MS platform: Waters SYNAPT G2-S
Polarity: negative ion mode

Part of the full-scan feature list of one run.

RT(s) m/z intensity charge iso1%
71 218.996 1.4e4 1 7
71 189.040 9.7e3 - -
71 215.103 4.8e3 - -
71 302.051 4.5e3 - -
71 342.043 3.8e3 - -
71 176.980 3.1e3 - -
71 159.066 2.2e3 - -
74 260.023 6.2e4 - -
74 282.005 1.8e4 - -
74 214.018 1.3e4 - -
74 147.030 6.7e3 - -
74 301.055 3.1e3 - -
74 379.971 2.3e3 - -
74 190.965 2.1e3 - -
79 192.981 2.0e4 - -
79 197.068 1.4e4 - -
79 225.063 1.2e4 - -
79 263.022 5.9e3 - -
79 191.002 4.1e3 - -
82 188.986 4.1e3 - -
82 328.044 3.3e3 1 30
82 205.035 2.5e3 - -
82 258.044 2.3e3 - -
82 216.033 2.1e3 - -
87 188.002 1.3e4 1 8
87 232.028 6.6e3 1 10
87 324.072 3.3e3 - -
87 167.035 2.6e3 - -
87 161.045 2.2e3 - -
91 182.045 1.8e4 1 6
91 204.981 1.3e4 - -
91 138.056 1.0e4 - -
91 180.053 9.6e3 - -
91 197.045 8.6e3 - -
91 142.051 4.3e3 - -
91 144.066 3.4e3 - -
91 202.018 2.4e3 - -
94 319.066 1.7e4 1 12
94 230.049 8.0e3 - -
94 341.048 2.6e3 - -
99 181.037 2.2e5 - -
99 383.119 2.6e4 1 13
99 385.062 1.3e4 - -
99 138.031 1.1e4 - -
99 219.077 3.7e3 - -
99 310.115 3.0e3 - -
99 405.101 2.0e3 - -
102 283.068 5.3e3 - -
102 315.071 3.1e3 - -
102 129.019 2.7e3 - -
107 165.041 2.5e5 - -
107 197.068 3.9e4 - -
107 295.984 2.0e4 - -
107 215.103 1.3e4 - -
107 270.109 8.7e3 - -
107 197.045 8.1e3 - -
107 108.021 5.7e3 - -
107 147.066 3.6e3 - -
107 287.077 2.3e3 - -
111 227.997 3.0e4 1 9
111 301.056 9.2e3 - -
111 329.086 6.4e3 - -
111 220.976 5.0e3 - -
111 161.045 3.9e3 - -
111 381.012 3.2e3 - -
111 262.075 2.9e3 - -
111 173.081 2.1e3 - -
115 195.052 6.4e5 - -
115 274.002 1.6e5 - -
115 303.071 7.9e4 - -
115 262.986 4.1e4 - -
115 365.017 2.2e4 - -
115 279.098 1.7e4 - -
115 137.024 1.6e4 - -
115 357.081 1.5e4 1 18
115 232.976 1.5e4 - -
115 393.102 8.7e3 - -
115 249.007 7.4e3 - -
115 153.019 5.5e3 - -
115 481.096 4.1e3 - -
115 148.040 4.1e3 - -
115 379.064 2.6e3 - -
115 264.983 2.2e3 - -
119 218.996 1.0e5 - -
119 246.991 7.4e4 - -
119 233.012 2.3e4 1 10
119 543.133 1.8e4 1 22
119 343.066 1.7e4 - -
119 167.035 1.6e4 - -
119 113.024 1.1e4 - -
119 227.103 8.6e3 - -
119 286.038 8.3e3 - -
119 401.107 7.3e3 - -
119 353.087 6.1e3 - -
119 183.029 5.7e3 - -
119 162.056 5.4e3 - -
119 145.062 5.4e3 - -
119 124.016 5.0e3 - -
119 343.102 4.1e3 - -
119 258.007 3.5e3 - -
119 153.056 3.2e3 - -
119 277.038 2.9e3 - -
119 389.107 2.8e3 - -
119 335.043 2.7e3 - -
119 429.102 2.7e3 - -
119 565.115 2.4e3 - -
123 204.981 4.6e5 - -
123 194.045 3.4e5 - -
123 375.128 2.0e5 1 15
123 150.056 1.1e5 - -
123 330.028 8.1e4 - -
123 182.047 5.6e4 - -
123 125.024 5.2e4 - -
123 258.991 2.7e4 - -
123 230.996 2.4e4 - -
123 363.164 1.1e4 - -
123 413.107 1.1e4 - -
123 267.097 1.0e4 - -
123 397.111 1.0e4 - -
123 341.086 7.8e3 - -
123 399.092 5.6e3 - -
123 415.122 5.0e3 - -
123 165.019 4.6e3 - -
123 123.008 4.5e3 - -
123 324.117 4.4e3 - -
123 327.071 3.3e3 - -
123 342.085 2.7e3 - -
123 162.023 2.7e3 - -
123 145.050 2.6e3 - -
123 423.022 2.5e3 - -
123 387.092 2.0e3 - -
128 188.986 2.2e6 - -
128 109.029 3.0e5 - -
128 300.018 2.8e5 - -
128 121.030 1.4e5 - -
128 303.017 9.4e4 - -
128 223.061 6.1e4 - -
128 305.033 2.8e4 - -
128 465.102 1.1e4 - -
128 137.061 8.5e3 - -
128 119.051 7.4e3 - -
128 291.053 5.5e3 - -
128 217.017 5.3e3 - -
128 347.097 4.9e3 - -
128 301.091 4.0e3 - -
128 261.043 3.6e3 - -
128 387.129 3.5e3 - -
131 261.007 6.3e5 1 8
131 273.007 1.1e5 - -
131 359.134 8.7e4 1 16
131 287.022 4.8e4 - -
131 193.050 3.5e4 - -
131 181.050 3.4e4 - -
131 289.038 2.9e4 - -
131 247.027 2.6e4 - -
131 230.012 1.3e4 - -
131 158.082 1.2e4 - -
131 317.033 7.7e3 - -
131 447.058 6.8e3 - -
131 211.061 6.4e3 - -
131 199.097 6.2e3 - -
131 134.037 5.6e3 - -
131 293.122 4.9e3 - -
131 379.160 4.3e3 1 24
131 197.045 4.1e3 - -
131 167.071 3.9e3 - -
131 317.087 3.7e3 - -
131 417.174 3.5e3 - -
131 239.055 3.2e3 - -
131 333.154 2.6e3 - -
131 209.045 2.2e3 - -
131 304.085 2.1e3 - -
136 369.081 8.7e4 - -
136 369.027 5.2e4 - -
136 391.063 1.3e4 - -
136 252.087 1.2e4 - -
136 163.040 9.9e3 - -
136 215.092 6.1e3 - -
136 385.112 4.2e3 - -
136 359.097 4.0e3 - -
136 153.019 3.8e3 - -
136 429.137 3.4e3 - -
136 445.206 2.8e3 - -
136 213.076 2.2e3 - -
139 218.996 4.1e5 - -
139 275.022 2.3e5 1 10
139 203.001 2.0e5 - -
139 245.012 1.3e5 1 8
139 371.097 1.3e5 1 14
139 361.149 6.6e4 1 15
139 242.996 4.8e4 - -
139 377.144 3.6e4 - -
139 393.079 1.9e4 - -
139 123.045 1.2e4 - -
139 270.991 1.2e4 - -
139 179.034 1.1e4 - -
139 195.066 1.0e4 - -
139 135.045 1.0e4 - -
139 151.040 7.8e3 - -
139 161.024 7.6e3 - -
139 383.096 7.5e3 - -
139 399.127 7.3e3 - -
139 401.107 7.1e3 1 24
139 305.068 5.3e3 - -
139 165.055 5.1e3 - -
139 403.159 4.9e3 1 21
139 409.152 3.2e3 - -
139 331.138 3.1e3 - -
139 419.154 2.7e3 - -
139 443.191 2.7e3 - -
139 355.102 2.7e3 - -
139 315.017 2.1e3 - -
144 178.051 2.6e6 1 8
144 212.002 1.1e6 - -
144 263.103 7.7e5 - -
144 383.043 6.0e4 1 18
144 250.071 5.2e4 - -
144 401.180 3.5e4 1 21
144 399.164 2.1e4 1 22
144 175.024 1.6e4 1 7
144 403.195 1.5e4 1 21
144 206.082 8.6e3 - -
144 167.036 7.8e3 - -
144 401.144 4.7e3 1 27
144 217.108 4.5e3 - -
144 405.211 4.1e3 - -
144 361.113 4.0e3 - -
144 128.035 3.9e3 - -
144 149.060 3.4e3 - -
144 369.117 2.7e3 - -
144 365.180 2.1e3 - -
148 287.022 9.2e5 1 9
148 413.143 1.9e5 1 17
148 241.119 6.8e4 1 12
148 207.066 5.5e4 - -
148 373.112 2.7e4 1 18
148 173.045 1.4e4 - -
148 263.022 1.4e4 - -
148 357.117 1.2e4 - -
148 371.133 8.8e3 - -
148 171.066 8.8e3 - -
148 525.122 6.9e3 - -
148 220.061 6.7e3 - -
148 197.081 6.5e3 - -
148 481.131 6.4e3 - -
148 395.095 6.3e3 - -
148 191.056 4.9e3 - -
148 347.133 2.8e3 - -
148 307.120 2.7e3 - -
152 415.032 2.6e4 1 20
152 150.056 1.3e4 - -
152 160.040 1.2e4 - -
152 331.047 9.1e3 - -
152 259.118 7.1e3 - -
152 301.037 5.7e3 - -
152 335.076 4.8e3 - -
152 281.100 2.6e3 - -
152 425.107 2.2e3 - -
156 367.102 9.4e4 1 16
156 259.028 2.6e4 - -
156 257.012 1.8e4 - -
156 193.035 1.2e4 - -
156 215.092 5.3e3 - -
156 435.090 5.1e3 - -
156 299.077 5.1e3 - -
156 389.085 4.9e3 - -
156 329.124 4.6e3 - -
156 439.122 4.4e3 - -
156 455.154 4.0e3 - -
156 191.071 2.7e3 - -
156 237.075 2.5e3 - -
160 201.113 6.3e4 - -
160 387.165 3.3e4 - -
160 208.061 2.4e4 - -
160 341.123 1.3e4 - -
160 245.049 1.0e4 - -
160 343.139 1.0e4 - -
160 269.100 6.7e3 - -
160 190.051 4.6e3 - -
160 225.113 4.2e3 - -
160 229.017 3.8e3 - -
160 164.072 3.1e3 - -
160 331.102 2.7e3 - -
160 405.175 2.4e3 - -
160 465.197 2.3e3 - -
165 203.002 3.2e5 - -
165 345.155 5.3e4 1 15
165 123.045 3.7e4 - -
165 350.087 3.6e4 - -
165 427.123 1.9e4 1 18
165 264.087 1.4e4 - -
165 239.090 9.6e3 - -
165 243.135 9.2e3 - -
165 449.106 5.3e3 - -
165 183.066 4.9e3 - -
165 349.149 4.4e3 - -
165 469.134 3.6e3 - -
168 427.196 5.5e4 1 21
168 372.111 1.5e4 - -
168 243.123 9.4e3 - -
168 363.129 8.4e3 - -
168 151.040 8.0e3 - -
168 177.055 8.0e3 - -
168 329.033 4.8e3 - -
168 495.184 4.4e3 - -
168 333.120 3.8e3 - -
168 251.092 2.8e3 - -
168 227.128 2.8e3 - -
168 409.111 2.6e3 - -
168 431.191 2.0e3 - -
173 187.007 5.5e6 - -
173 107.050 4.4e5 - -
173 173.081 5.1e3 - -
177 273.007 3.8e4 - -
177 195.066 1.1e4 - -
177 194.046 1.1e4 - -
177 225.076 2.7e3 - -
177 557.258 2.7e3 - -
180 203.001 9.2e4 - -
180 373.113 2.4e4 - -
180 123.045 1.2e4 - -
180 395.094 1.1e4 - -
180 218.997 5.2e3 - -
180 328.121 3.8e3 - -
180 489.138 3.0e3 - -
180 183.102 2.4e3 - -
185 375.128 4.5e4 1 16
185 401.142 1.5e4 - -
185 397.111 1.3e4 1 20
185 165.055 1.1e4 - -
185 255.134 1.1e4 - -
185 557.058 4.0e3 - -
185 199.097 4.0e3 - -
185 119.050 3.9e3 - -
185 447.221 3.7e3 - -
185 383.098 3.5e3 - -
185 403.195 3.1e3 - -
188 193.050 4.6e4 1 10
188 185.082 3.5e4 - -
188 207.064 1.8e4 - -
188 283.028 1.7e4 - -
188 401.180 1.0e4 1 20
188 343.139 5.4e3 - -
188 203.071 3.5e3 - -
188 205.050 2.7e3 - -
188 445.170 2.7e3 - -
188 439.123 2.5e3 - -
188 431.227 2.2e3 - -
193 305.100 3.3e4 - -
193 267.134 7.3e3 - -
193 497.238 7.3e3 - -
193 239.090 7.1e3 - -
193 212.002 4.8e3 - -
193 243.123 4.2e3 - -
193 573.181 3.4e3 - -
193 357.117 3.3e3 - -
193 265.106 2.1e3 - -
193 299.160 2.0e3 - -
197 341.124 6.6e3 - -
197 429.211 5.1e3 - -
197 297.043 4.5e3 - -
197 249.076 3.2e3 - -
197 195.066 2.6e3 - -
197 425.180 2.3e3 - -
197 321.155 2.1e3 - -
201 363.165 9.2e4 - -
201 439.160 3.7e4 1 21
201 403.160 1.0e4 1 22
201 236.092 6.6e3 - -
201 204.067 5.6e3 - -
201 507.146 3.3e3 - -
201 275.022 2.6e3 - -
201 259.028 2.5e3 - -
201 425.142 2.4e3 - -
205 149.061 1.9e4 - -
205 393.064 6.0e3 - -
205 217.049 2.7e3 - -
208 245.049 3.9e4 - -
208 361.150 2.1e4 1 18
208 399.165 7.8e3 - -
208 383.132 7.2e3 - -
208 303.108 4.0e3 - -
208 449.202 3.4e3 1 26
208 371.095 2.6e3 - -
213 197.082 5.2e4 - -
213 219.064 3.3e4 - -
213 248.096 2.2e4 - -
213 153.092 1.5e4 - -
213 165.056 1.3e4 - -
213 347.170 6.7e3 1 14
213 135.045 4.0e3 - -
213 425.180 3.3e3 - -
213 385.185 3.2e3 - -
213 385.148 3.0e3 - -
213 287.051 2.9e3 - -
213 445.181 2.3e3 - -
217 455.189 2.0e3 - -
221 203.071 1.8e4 - -
221 243.123 1.3e4 - -
221 387.201 8.7e3 - -
